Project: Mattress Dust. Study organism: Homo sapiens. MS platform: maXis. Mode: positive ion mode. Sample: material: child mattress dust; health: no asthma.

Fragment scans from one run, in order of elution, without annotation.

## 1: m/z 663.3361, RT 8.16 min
{"peaks": [[543.3864, 7], [663.3359, 100]]}

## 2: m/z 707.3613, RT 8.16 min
{"peaks": [[133.0866, 4], [587.4231, 4], [605.4310, 4], [606.4268, 4], [707.3615, 100]]}

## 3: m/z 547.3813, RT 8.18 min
{"peaks": [[545.2947, 4], [547.3804, 100]]}

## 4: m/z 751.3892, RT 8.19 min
{"peaks": [[751.3865, 100], [751.4948, 6]]}

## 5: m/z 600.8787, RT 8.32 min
{"peaks": [[133.0870, 8], [144.0742, 7], [166.0904, 5], [177.1124, 10], [289.1595, 8], [600.8785, 100]]}

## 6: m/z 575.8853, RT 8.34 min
{"peaks": [[117.0910, 25], [133.0851, 100], [144.0744, 50], [166.0906, 35], [177.1127, 62], [188.1047, 33], [213.2179, 31], [289.1608, 27], [333.1902, 68], [334.1936, 24], [377.2107, 58], [399.2815, 25], [419.2197, 42]]}

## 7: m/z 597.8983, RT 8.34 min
{"peaks": [[166.0874, 18], [177.1136, 16], [188.1033, 9], [259.1135, 11], [289.1629, 11], [375.1980, 12], [377.2098, 11], [556.3552, 8], [595.3818, 100], [596.3815, 50]]}

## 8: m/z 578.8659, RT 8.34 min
{"peaks": [[133.0855, 9], [134.0925, 4], [144.0785, 8], [166.0905, 4], [177.1111, 4], [333.1870, 12], [377.2133, 8], [576.3538, 5], [576.4058, 4], [578.8648, 100]]}

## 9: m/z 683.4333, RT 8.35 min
{"peaks": [[166.0884, 5], [683.4338, 100]]}

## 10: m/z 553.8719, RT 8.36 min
{"peaks": [[133.0855, 38], [144.0762, 24], [166.0895, 12], [177.1134, 39], [188.1001, 9], [221.1352, 8], [257.2442, 10], [289.1568, 25], [333.1889, 36], [419.2187, 9], [421.2436, 12], [551.3515, 100], [552.3562, 51]]}

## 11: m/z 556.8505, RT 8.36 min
{"peaks": [[133.0867, 8], [166.0917, 3], [177.1125, 9], [333.1819, 6], [377.2182, 3], [378.2192, 5], [419.2127, 3], [554.3386, 3], [556.8505, 100]]}

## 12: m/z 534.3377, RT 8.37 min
{"peaks": [[133.0845, 9], [144.0759, 3], [166.0915, 1], [177.1116, 7], [188.1028, 3], [210.1129, 2], [221.1359, 3], [289.1595, 2], [333.1882, 6], [334.1904, 1], [375.2004, 2], [377.2115, 4], [378.2165, 1], [534.3354, 100]]}

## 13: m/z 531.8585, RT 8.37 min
{"peaks": [[124.0797, 42], [133.0859, 80], [144.0754, 100], [166.0887, 65], [177.1134, 76], [210.1173, 28], [221.1373, 32], [289.1621, 28], [333.1899, 53], [334.1953, 38], [375.1936, 25], [377.2174, 47], [419.2215, 29], [481.2632, 26]]}

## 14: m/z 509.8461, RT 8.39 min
{"peaks": [[133.0850, 77], [144.0760, 27], [166.0912, 19], [169.1960, 11], [177.1114, 37], [221.1372, 13], [277.0962, 12], [289.1597, 20], [333.1877, 32], [377.2127, 21], [385.2597, 14], [481.2615, 15], [507.3279, 100], [508.3305, 42]]}

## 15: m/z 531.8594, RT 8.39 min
{"peaks": [[133.0857, 100], [144.0761, 86], [166.0917, 25], [177.1126, 97], [188.1010, 22], [221.1364, 27], [265.1697, 19], [289.1595, 65], [333.1888, 34], [334.1888, 25], [375.1950, 31], [377.2140, 34], [507.2734, 32], [525.2939, 25]]}

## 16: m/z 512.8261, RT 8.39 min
{"peaks": [[133.0868, 6], [144.0760, 4], [177.1103, 5], [221.1383, 3], [289.1626, 3], [290.1634, 2], [333.1881, 5], [375.1938, 3], [377.2128, 3], [419.2228, 2], [481.2603, 2], [509.8196, 2], [510.8224, 2], [512.8252, 100]]}

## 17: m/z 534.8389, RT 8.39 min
{"peaks": [[133.0873, 8], [144.0786, 5], [166.0869, 7], [177.1082, 4], [333.1906, 8], [525.2909, 4], [532.3481, 4], [533.3251, 4], [534.8383, 100]]}

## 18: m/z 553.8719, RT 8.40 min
{"peaks": [[133.0827, 9], [199.0998, 4], [551.3551, 100], [552.3594, 40]]}

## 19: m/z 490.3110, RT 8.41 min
{"peaks": [[133.0862, 5], [144.0766, 3], [166.0913, 3], [177.1100, 6], [289.1639, 4], [333.1870, 3], [334.1900, 2], [377.2128, 3], [378.2209, 2], [399.2714, 2], [421.2386, 2], [487.3027, 3], [487.8084, 3], [490.3102, 100]]}

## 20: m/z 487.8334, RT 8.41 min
{"peaks": [[133.0861, 94], [144.0759, 42], [166.0894, 45], [177.1113, 100], [221.1349, 31], [222.1394, 22], [233.0783, 20], [289.1628, 62], [333.1873, 93], [377.2141, 66], [399.2675, 21], [419.2284, 19], [463.2544, 24], [465.2870, 18]]}

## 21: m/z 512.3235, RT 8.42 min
{"peaks": [[133.0854, 6], [166.0900, 6], [177.1112, 5], [188.0986, 3], [210.1193, 3], [333.1875, 6], [375.1873, 3], [377.2124, 4], [385.2506, 3], [419.2323, 3], [509.3236, 3], [512.3223, 100]]}

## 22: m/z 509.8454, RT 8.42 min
{"peaks": [[133.0851, 10], [144.0780, 10], [166.0921, 4], [177.1105, 11], [221.1419, 5], [243.1220, 5], [289.1606, 8], [333.1872, 6], [377.2170, 4], [381.1872, 5], [421.2255, 5], [481.2568, 4], [507.3285, 100], [508.3323, 52]]}

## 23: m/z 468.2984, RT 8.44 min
{"peaks": [[133.0853, 7], [144.0764, 5], [177.1115, 4], [221.1356, 2], [287.1451, 2], [289.1612, 5], [333.1891, 6], [334.1962, 2], [377.2163, 3], [385.1772, 2], [437.2363, 2], [465.2887, 4], [465.7910, 6], [468.2976, 100]]}

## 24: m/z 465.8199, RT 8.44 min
{"peaks": [[133.0856, 38], [144.0764, 28], [166.0904, 15], [177.1124, 40], [221.1380, 17], [277.0963, 10], [289.1604, 19], [333.1892, 45], [334.1914, 12], [375.2023, 13], [377.2137, 19], [437.2310, 12], [463.3011, 100], [464.3053, 52]]}

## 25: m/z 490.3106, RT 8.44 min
{"peaks": [[133.0845, 6], [144.0786, 6], [166.0918, 5], [177.1126, 6], [289.1606, 6], [333.1841, 6], [375.2067, 8], [377.2117, 7], [487.7999, 8], [488.3724, 5], [490.3102, 100]]}

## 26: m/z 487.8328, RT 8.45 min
{"peaks": [[144.0759, 77], [177.1105, 100], [188.1040, 54], [221.1357, 61], [333.1855, 79]]}

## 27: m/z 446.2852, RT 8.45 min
{"peaks": [[133.0851, 7], [144.0773, 2], [166.0935, 2], [177.1140, 4], [207.0521, 2], [287.1461, 2], [289.1616, 3], [333.1849, 6], [375.1983, 3], [377.2109, 3], [419.2203, 3], [443.2781, 4], [444.2856, 2], [446.2851, 100]]}

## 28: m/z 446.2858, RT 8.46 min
{"peaks": [[133.0857, 4], [177.1109, 5], [188.0990, 2], [289.1551, 3], [333.1899, 3], [375.2002, 2], [377.2146, 4], [378.2104, 2], [419.2292, 3], [443.2756, 3], [443.7802, 3], [444.2734, 2], [444.7732, 2], [446.2858, 100]]}

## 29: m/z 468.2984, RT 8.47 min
{"peaks": [[133.0861, 7], [333.1883, 8], [334.1781, 4], [377.2105, 7], [465.3062, 7], [465.7833, 5], [466.3015, 5], [468.2979, 100]]}

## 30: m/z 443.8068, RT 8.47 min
{"peaks": [[133.0860, 100], [144.0767, 39], [166.0884, 25], [177.1117, 59], [233.0721, 26], [277.0944, 28], [283.2630, 31], [289.1611, 69], [333.1869, 64], [377.2138, 69], [419.2278, 26], [421.2648, 41], [437.2395, 22]]}
